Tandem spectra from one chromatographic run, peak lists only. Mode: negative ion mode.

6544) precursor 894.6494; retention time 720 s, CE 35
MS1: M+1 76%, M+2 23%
848.617	100
391.481	88
395.014	75
308.234	74
202.057	64
349.344	64
193.047	63
212.961	57
97.082	36
97.102	33

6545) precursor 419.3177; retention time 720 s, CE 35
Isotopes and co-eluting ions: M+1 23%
357.281	100
148.949	50
91.860	39
136.970	33
73.107	30
218.746	29

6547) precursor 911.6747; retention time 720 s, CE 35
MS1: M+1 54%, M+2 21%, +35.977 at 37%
358.088	100
419.055	89
436.129	89
553.944	88
505.758	84
557.914	83
325.817	83
680.956	83
473.324	82
392.134	77
208.063	77
128.972	71
127.059	71
163.965	66

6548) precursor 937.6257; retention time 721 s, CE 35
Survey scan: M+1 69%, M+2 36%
892.623	100
760.527	11
591.311	10
271.940	8
375.123	8
214.036	8
374.861	8
286.688	7
217.930	7
219.957	7
152.878	7
128.980	6
124.109	5

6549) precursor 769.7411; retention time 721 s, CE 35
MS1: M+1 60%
769.740	100
281.248	18
253.215	15
324.066	13
304.783	11
142.083	10
550.212	10
104.918	7
103.003	7
86.015	5

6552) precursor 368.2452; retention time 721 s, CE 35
324.092	100
224.076	51
296.097	33
141.043	28
233.149	24
138.008	22
139.919	21
68.891	21
97.936	20

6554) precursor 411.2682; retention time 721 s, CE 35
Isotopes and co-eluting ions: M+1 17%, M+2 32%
78.918	100
300.894	79
109.873	77
82.004	74
286.199	73
215.903	72

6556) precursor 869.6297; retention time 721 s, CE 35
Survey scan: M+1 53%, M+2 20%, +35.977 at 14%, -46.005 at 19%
744.581	100
398.324	91
450.425	90
739.487	88
379.922	88
523.642	84
248.075	83
231.937	82
311.802	78
275.129	78
306.807	76
245.842	75
253.111	74
104.890	70

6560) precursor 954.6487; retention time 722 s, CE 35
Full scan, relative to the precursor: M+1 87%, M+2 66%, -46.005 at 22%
910.647	100
778.542	53
820.581	21
639.802	16
484.952	14
135.127	14
212.082	13
104.868	12
127.037	10
121.095	10
115.901	9

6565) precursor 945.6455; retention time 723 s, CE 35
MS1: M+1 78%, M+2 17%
112.985	100
548.622	53
884.952	47
471.117	45
187.121	40
395.817	40
161.857	35
156.166	34
148.966	32
119.033	26
104.863	24
95.041	21

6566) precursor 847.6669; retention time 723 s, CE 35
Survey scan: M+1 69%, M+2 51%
669.565	100
627.518	73
801.661	70
267.930	18
440.993	17
783.580	16
307.915	16
186.042	16
440.730	15
796.953	15
321.824	15
360.823	15
270.007	13
190.228	13

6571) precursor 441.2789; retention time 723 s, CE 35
174.955	100
304.913	89
146.960	29
179.056	14
211.108	14
340.246	13
94.103	12
76.027	12
238.743	12

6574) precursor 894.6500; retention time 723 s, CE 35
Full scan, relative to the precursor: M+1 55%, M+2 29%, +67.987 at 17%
449.911	100
236.983	90
345.161	88
357.063	88
155.841	78
193.873	72

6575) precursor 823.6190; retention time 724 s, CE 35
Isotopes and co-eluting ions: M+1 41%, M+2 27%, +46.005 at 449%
777.533	100
542.010	45
197.957	38
416.166	35
240.214	33
98.973	25
118.063	22
92.872	22
106.132	21

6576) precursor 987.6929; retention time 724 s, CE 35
941.780	100
819.580	9
687.480	7
112.985	5
686.365	4
807.689	4
859.630	4
591.750	4
597.505	4
392.726	3
453.180	3
470.447	3
224.863	3
161.870	3

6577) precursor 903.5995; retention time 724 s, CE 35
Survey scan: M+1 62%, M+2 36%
112.985	100
497.316	65
133.933	47
101.865	44
127.886	44

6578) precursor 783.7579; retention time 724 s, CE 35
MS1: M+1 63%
783.757	100
255.231	28
269.247	20
445.955	15
723.814	15
454.822	14
425.038	13
386.338	13
635.920	13
263.107	12
149.817	11
323.399	11
246.926	11
174.902	11

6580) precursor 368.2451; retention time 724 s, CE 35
324.091	100
224.076	39
296.097	34
268.065	29
113.879	22
222.028	20
93.948	20
167.861	19
140.160	19

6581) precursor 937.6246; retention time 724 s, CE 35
892.622	100
561.468	8
479.771	7
503.549	7
504.011	7
214.215	7
469.386	7
104.860	6
145.119	6
149.844	5
162.928	5
149.193	5
115.843	4
97.998	3

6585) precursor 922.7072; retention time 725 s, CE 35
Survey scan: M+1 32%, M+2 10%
744.607	100
876.701	55
742.608	35
743.608	34
910.267	9
351.203	9
327.115	8
538.894	8
155.925	8
180.992	7
124.057	6
125.058	5
109.105	5

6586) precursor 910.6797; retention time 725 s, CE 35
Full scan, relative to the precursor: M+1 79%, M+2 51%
456.300	100
130.884	92
409.420	90
189.103	83
122.138	77
165.962	76
109.075	57
98.016	52
103.922	52
102.061	50

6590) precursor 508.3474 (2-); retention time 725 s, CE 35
304.912	100
174.955	61
173.410	40
173.401	40
372.899	16
1009.501	10
655.266	9
242.308	9
885.781	8
393.003	8
174.601	7
616.693	7
163.601	6
131.511	6

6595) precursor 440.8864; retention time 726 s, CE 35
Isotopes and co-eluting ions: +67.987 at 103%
304.912	100
174.955	98
146.960	25
406.919	10
126.945	10
155.144	9
327.849	9
67.027	9

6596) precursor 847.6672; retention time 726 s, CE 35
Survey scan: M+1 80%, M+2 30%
801.661	100
669.564	78
627.517	32
790.125	22
696.760	19
378.061	17
303.195	17
220.098	16
646.663	16
166.134	15
101.047	11
110.150	11
110.076	10
93.042	9

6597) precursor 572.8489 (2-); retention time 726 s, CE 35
173.404	100
164.926	46
174.955	31
232.913	28
368.887	26
242.942	24
300.900	18
526.338	17
598.564	12
295.470	12
458.737	12
1041.084	12
720.184	12
541.879	11

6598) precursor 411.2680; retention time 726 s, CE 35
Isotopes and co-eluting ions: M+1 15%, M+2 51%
78.918	100
283.196	70
158.104	66
98.093	62
84.866	56

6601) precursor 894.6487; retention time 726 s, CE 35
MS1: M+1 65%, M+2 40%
848.618	100
546.968	74
800.357	74
287.751	61
148.932	56
112.114	48

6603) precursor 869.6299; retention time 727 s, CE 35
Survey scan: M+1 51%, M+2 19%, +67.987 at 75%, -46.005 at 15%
303.199	100
242.050	95
440.509	94
286.812	94
495.575	91
277.823	77
211.075	74
284.045	73
144.015	71

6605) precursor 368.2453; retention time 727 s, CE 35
324.091	100
296.096	60
224.076	42
342.395	28
203.806	27
223.051	26

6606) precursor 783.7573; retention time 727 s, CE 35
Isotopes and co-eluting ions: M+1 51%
783.758	100
255.231	19
754.392	13
241.217	12
167.992	10
208.832	10
130.078	9
111.911	7
121.144	7

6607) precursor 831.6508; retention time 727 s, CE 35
112.985	100
699.556	44
741.600	38
795.564	33
542.757	28
665.399	25
110.111	16

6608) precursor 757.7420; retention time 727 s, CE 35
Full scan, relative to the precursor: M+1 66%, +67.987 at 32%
757.741	100
227.200	15
255.232	14
269.249	13
241.216	11
328.380	11
618.517	11
215.964	9
129.081	7
107.108	5

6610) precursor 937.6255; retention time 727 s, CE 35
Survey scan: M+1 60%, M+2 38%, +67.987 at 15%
892.621	100
760.525	13
494.367	9
932.987	9
333.135	8
219.117	8
779.057	8
688.682	8
552.227	8
411.052	8
671.515	8
171.075	8
227.097	7
150.827	7

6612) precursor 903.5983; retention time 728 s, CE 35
112.985	100
801.776	68
599.501	64
364.888	59
546.391	59
238.960	57
153.902	52
161.175	45
141.016	44
95.133	24

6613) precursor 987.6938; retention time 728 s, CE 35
941.779	100
819.582	7
112.985	7
923.769	6
687.482	4
281.245	3
725.627	3
890.455	3
895.557	3
588.109	3
480.843	3
275.119	3
157.839	2
301.254	2

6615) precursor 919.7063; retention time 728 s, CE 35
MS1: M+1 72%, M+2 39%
742.606	100
874.702	49
741.604	20
610.512	4

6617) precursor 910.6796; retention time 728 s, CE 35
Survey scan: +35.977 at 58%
582.121	100
630.090	100
525.493	98
786.355	96
399.096	89
260.115	83
289.058	82
137.174	72
122.129	72
143.148	68
98.011	52

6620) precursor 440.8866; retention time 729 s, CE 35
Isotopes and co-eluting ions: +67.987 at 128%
174.955	100
304.913	93
146.960	29
72.003	9
245.791	9
103.102	8

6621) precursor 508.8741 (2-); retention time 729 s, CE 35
304.912	100
174.955	62
173.409	56
173.400	17
505.203	10
330.476	9
633.331	9
758.922	9
251.467	9
263.181	8
387.465	8
391.839	8
207.221	7
122.238	7

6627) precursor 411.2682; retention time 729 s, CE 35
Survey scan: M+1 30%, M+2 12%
173.407	100
78.918	33
66.527	14
130.711	14
81.344	14
235.466	13
297.358	13
102.152	12
306.442	12
70.124	11

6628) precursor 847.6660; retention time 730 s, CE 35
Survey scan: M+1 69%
669.565	100
627.518	64
801.661	63
541.178	17
382.687	13
248.938	13
393.119	13
354.264	12
215.037	11
167.978	10
147.952	9
142.069	9

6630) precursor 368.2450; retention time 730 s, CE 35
324.091	100
224.076	59
296.097	39
308.856	28
213.857	28
230.109	26
268.066	26
199.044	25
358.220	25
104.912	23
292.848	23

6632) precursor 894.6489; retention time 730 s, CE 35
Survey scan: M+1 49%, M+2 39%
826.613	100
562.715	89
143.026	80
170.984	70
143.881	69
172.923	68

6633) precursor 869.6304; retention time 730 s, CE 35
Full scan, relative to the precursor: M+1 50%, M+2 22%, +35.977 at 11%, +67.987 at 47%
746.009	100
269.270	98
707.425	95
259.939	94
251.208	88
246.989	77
122.916	70
128.857	65
115.107	59

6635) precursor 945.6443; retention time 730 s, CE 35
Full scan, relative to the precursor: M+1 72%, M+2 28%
112.985	100
658.792	35
543.573	35
355.112	33
360.765	32
477.057	32
808.404	31
265.297	30
273.733	28
197.070	26
128.925	24
204.857	24

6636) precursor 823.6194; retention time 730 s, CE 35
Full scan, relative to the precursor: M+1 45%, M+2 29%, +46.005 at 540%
777.535	100
542.053	29
383.757	26
508.283	25
740.452	24
562.784	24
197.242	24
253.209	24
251.168	22
160.145	20
171.836	20
152.803	17
102.942	14

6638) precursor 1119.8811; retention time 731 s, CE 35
941.781	100
627.281	10
264.245	8
304.811	8
319.139	8
347.848	7
217.252	7
245.928	7
148.107	6
178.069	6
180.188	6
109.077	4

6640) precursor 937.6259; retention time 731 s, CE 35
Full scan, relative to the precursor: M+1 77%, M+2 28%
892.622	100
760.524	12
853.824	8
351.070	8
279.897	7
604.136	7
226.045	7
167.901	6
113.020	5
128.826	5
106.856	4

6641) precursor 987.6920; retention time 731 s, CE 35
941.780	100
687.482	6
819.581	5
923.772	4
642.526	3
575.098	3
112.985	3
321.743	3
156.108	2
157.119	2
145.124	2

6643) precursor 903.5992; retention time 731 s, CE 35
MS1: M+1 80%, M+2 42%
112.985	100
241.818	44
654.523	43
456.677	40
325.965	39
499.951	39
207.058	37
153.897	36
235.832	34
191.890	33
175.190	31
150.182	30
191.022	30
133.093	27

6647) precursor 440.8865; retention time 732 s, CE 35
174.955	100
304.912	92
146.960	27
351.789	11
202.136	10
316.659	10
277.821	10
260.915	9
93.887	9
122.100	9
198.072	9
291.173	9

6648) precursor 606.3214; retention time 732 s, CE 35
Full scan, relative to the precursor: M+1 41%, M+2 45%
100.933	100
88.952	99
500.663	93
274.122	88
353.076	88
220.948	82

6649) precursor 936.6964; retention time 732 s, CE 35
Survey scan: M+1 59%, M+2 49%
327.333	100
441.022	99
506.894	98
583.110	84
608.604	83
707.807	77
717.408	76
358.935	74
182.891	69
141.961	63
146.838	63
118.005	59
159.855	57
133.120	56

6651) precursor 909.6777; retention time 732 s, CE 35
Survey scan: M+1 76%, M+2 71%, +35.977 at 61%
456.012	100
314.109	100
455.537	92
460.398	89
199.085	87
479.663	85
217.820	83
136.947	76
149.134	68
108.007	56
103.878	54
93.967	50

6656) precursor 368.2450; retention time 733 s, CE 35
324.091	100
296.096	57
224.076	42
292.965	37
171.949	34
106.958	34
166.097	33
247.131	32
134.157	31
199.207	30
124.959	29

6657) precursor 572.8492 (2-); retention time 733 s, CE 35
173.403	100
232.913	72
368.888	54
174.955	40
164.926	38
300.901	37
173.412	30
242.942	21
480.297	18
402.128	17
310.929	16
220.989	16
122.260	13
224.243	13

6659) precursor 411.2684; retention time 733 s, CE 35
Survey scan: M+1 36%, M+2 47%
173.410	100
147.309	90
173.400	64
147.319	46
78.918	39
147.300	38
147.328	31
147.337	30
147.291	27
65.919	22
147.282	22
180.630	22
81.238	21
70.965	20

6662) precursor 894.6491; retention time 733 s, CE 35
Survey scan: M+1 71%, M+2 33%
173.403	100
173.412	28
396.511	9
410.552	8
212.633	8
122.288	8
201.576	8
137.020	7
217.341	7
169.966	6
115.685	6
94.358	5
92.349	4

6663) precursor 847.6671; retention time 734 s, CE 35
669.565	100
801.660	96
627.519	72
271.950	17
393.445	16
286.787	15
317.031	15
334.727	14
128.926	12
153.907	12
91.958	9
97.979	9

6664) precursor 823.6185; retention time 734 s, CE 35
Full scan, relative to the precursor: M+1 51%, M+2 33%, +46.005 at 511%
777.535	100
309.090	33
307.279	31
326.306	31
206.981	30
208.221	29
308.984	28
225.161	28
329.987	28
179.070	24
108.931	18
94.927	14

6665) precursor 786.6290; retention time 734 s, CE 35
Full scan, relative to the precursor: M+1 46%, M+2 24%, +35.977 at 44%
786.629	100
435.035	8
616.685	7
325.994	7
203.095	6
190.035	6
131.132	5
125.860	5
109.004	5
119.121	4
93.975	4
87.945	4

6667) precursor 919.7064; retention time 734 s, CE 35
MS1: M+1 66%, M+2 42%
742.606	100
874.703	50
741.604	21
610.509	3

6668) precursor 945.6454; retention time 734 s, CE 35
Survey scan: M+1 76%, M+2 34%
112.985	100
943.071	49
724.754	37
717.213	35
891.847	35
507.379	34
377.327	32
472.418	30
477.220	30
208.905	29
499.497	28
168.096	23
132.084	22

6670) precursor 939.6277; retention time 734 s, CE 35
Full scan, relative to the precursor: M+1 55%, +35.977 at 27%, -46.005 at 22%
893.621	100
721.908	15
322.745	14
406.732	13
370.834	11
447.664	11
167.042	11
449.729	11
271.870	10
241.167	10
216.796	10
209.256	9
176.170	9
126.023	7

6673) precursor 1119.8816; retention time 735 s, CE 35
942.783	100
1010.721	13
1019.402	13
1056.862	13
680.648	12
160.884	8
112.134	7

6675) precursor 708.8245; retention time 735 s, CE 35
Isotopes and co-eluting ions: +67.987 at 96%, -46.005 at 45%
174.956	100
164.928	59
368.889	52
300.904	49
465.138	49
464.815	47
112.951	43
136.014	41

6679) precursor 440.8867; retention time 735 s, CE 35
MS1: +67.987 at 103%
174.955	100
304.912	87
146.960	40
300.293	11
221.851	10
294.211	9
339.160	9
92.860	9
87.932	8

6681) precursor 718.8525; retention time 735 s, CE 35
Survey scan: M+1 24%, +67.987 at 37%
174.956	100
242.942	64
672.362	61
378.917	43
652.257	33
702.558	31
697.285	29
272.845	29
358.018	29
494.258	28
104.865	28
112.896	27
617.056	27
321.366	27

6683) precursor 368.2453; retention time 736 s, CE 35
324.091	100
224.076	58
296.097	42
213.241	26
199.045	26
196.987	22
112.962	22
255.985	22
120.892	21
84.002	20

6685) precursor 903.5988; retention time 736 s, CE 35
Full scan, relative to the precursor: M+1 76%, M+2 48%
112.985	100
598.211	45
414.669	43
374.403	39
671.339	38
428.448	36
579.260	35
248.164	34
204.813	31
135.997	30
153.879	30
104.878	22

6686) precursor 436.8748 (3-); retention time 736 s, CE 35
164.926	100
173.408	67
232.913	64
174.955	59
147.317	35
300.901	32
147.307	31
147.335	18
147.298	18
147.327	16
586.605	14
242.941	14
444.056	12
296.935	12

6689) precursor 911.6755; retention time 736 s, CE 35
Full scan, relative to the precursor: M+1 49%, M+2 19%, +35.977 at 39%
866.597	100
776.547	15
809.246	15
462.227	12
746.602	11
794.543	11
157.990	11
151.055	10
155.822	9
186.838	9
149.978	8

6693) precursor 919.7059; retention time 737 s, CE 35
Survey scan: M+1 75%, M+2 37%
742.606	100
874.702	41
741.604	19
610.510	3

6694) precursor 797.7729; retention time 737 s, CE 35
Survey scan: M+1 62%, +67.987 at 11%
255.231	100
256.234	41
112.985	36
441.806	23
402.063	23
139.964	20
172.098	19
188.226	19
101.876	14
95.125	12
99.891	11

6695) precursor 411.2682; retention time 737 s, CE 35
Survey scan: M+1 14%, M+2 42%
78.918	100
175.146	48
171.123	46
199.893	42

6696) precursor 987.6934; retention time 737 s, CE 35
941.780	100
819.581	8
687.480	5
112.985	4
841.111	4
544.759	3
609.157	3
126.037	3
300.776	3
107.103	2
114.034	2

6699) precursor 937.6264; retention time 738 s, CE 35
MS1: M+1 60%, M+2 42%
892.622	100
760.525	12
875.479	10
421.183	9
311.057	9
350.747	8
461.270	8
320.770	7
284.282	7
133.983	6
112.867	5

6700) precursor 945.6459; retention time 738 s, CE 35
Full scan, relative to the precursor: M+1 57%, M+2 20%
112.985	100
508.945	35
273.935	34
163.866	30
330.254	28
295.980	27
182.960	25
183.805	25
165.935	24
113.043	23
145.959	22
140.100	21
108.107	20
114.033	18

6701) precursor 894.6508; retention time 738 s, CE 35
658.386	100
503.368	97
377.853	94
498.558	89
215.262	88
227.207	88
324.702	85
193.790	77
130.829	75
150.817	69
134.899	65
157.891	65
125.051	61
109.063	51

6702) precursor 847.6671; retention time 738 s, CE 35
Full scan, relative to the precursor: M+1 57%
669.565	100
627.517	65
801.661	50
741.600	29
368.127	16
355.289	16
728.227	16
362.288	15
529.310	15
212.947	12
111.845	10

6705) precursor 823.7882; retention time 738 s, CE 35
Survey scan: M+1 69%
823.788	100
255.232	31
281.247	22
777.535	17
283.262	10
767.436	9
476.093	9
454.870	9
698.515	9
267.991	9
166.922	8
512.526	8
678.919	8
432.160	8

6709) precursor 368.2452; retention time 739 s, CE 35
324.092	100
224.076	52
199.044	35
296.097	34
172.930	27
268.140	25
199.804	25
121.083	24
61.002	24
71.001	23
180.147	23
116.023	23
189.980	22
136.013	21

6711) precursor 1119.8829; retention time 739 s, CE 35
941.781	100
205.891	8
239.051	8
123.142	7
131.862	6
112.908	6
117.025	5

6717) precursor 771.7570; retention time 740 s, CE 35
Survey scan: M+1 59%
771.756	100
255.232	38
283.263	15
227.200	14
376.241	5
158.110	4
155.063	3
155.150	3
116.101	3

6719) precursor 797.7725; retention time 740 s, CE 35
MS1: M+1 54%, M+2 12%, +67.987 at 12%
797.772	100
255.231	54
227.200	16
283.262	14
375.767	3
616.964	2
143.004	2
177.914	2
503.945	2
264.927	2
107.132	1

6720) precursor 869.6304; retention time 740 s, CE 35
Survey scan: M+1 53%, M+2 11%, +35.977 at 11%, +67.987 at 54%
442.388	100
564.237	87
446.132	86
258.122	84
557.942	84
213.147	84
158.104	80
253.730	78
118.104	61
98.034	54

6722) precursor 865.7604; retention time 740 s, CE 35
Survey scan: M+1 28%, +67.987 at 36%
819.581	100
797.775	34
865.762	27
255.231	24
591.732	9
405.070	8
180.859	7
201.795	7
202.173	7
440.927	7
138.118	6
128.971	5
151.960	5
167.001	5

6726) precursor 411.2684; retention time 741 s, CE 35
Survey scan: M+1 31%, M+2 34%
78.918	100
314.891	53
103.117	50
68.972	47

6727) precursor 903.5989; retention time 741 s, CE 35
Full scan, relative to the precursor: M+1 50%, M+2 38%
112.985	100
669.006	90
341.854	86
568.209	81
403.700	80
104.907	65
114.155	56
92.062	41

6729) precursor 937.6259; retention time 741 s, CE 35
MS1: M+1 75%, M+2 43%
892.622	100
760.530	9
523.213	8
622.926	8
243.968	8
691.901	8
306.236	7
913.240	7
238.200	7
706.263	7
115.841	6
164.840	6
128.038	5
116.092	5

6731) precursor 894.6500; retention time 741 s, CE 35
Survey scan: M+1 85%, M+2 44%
122.142	100
323.905	79
227.737	75
188.226	74
198.097	73
267.063	72
174.213	69
119.058	65
112.979	63
107.007	56
111.970	51

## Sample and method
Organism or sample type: Homo sapiens
Acquired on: Obitrap ID-X Tribrid
This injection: clinical group: deceased body donor; decomposition stage: Skeletonised; material: tibial bone; time: 219 days post-mortem; method: HILIC, negative ESI, metabolomics
Project: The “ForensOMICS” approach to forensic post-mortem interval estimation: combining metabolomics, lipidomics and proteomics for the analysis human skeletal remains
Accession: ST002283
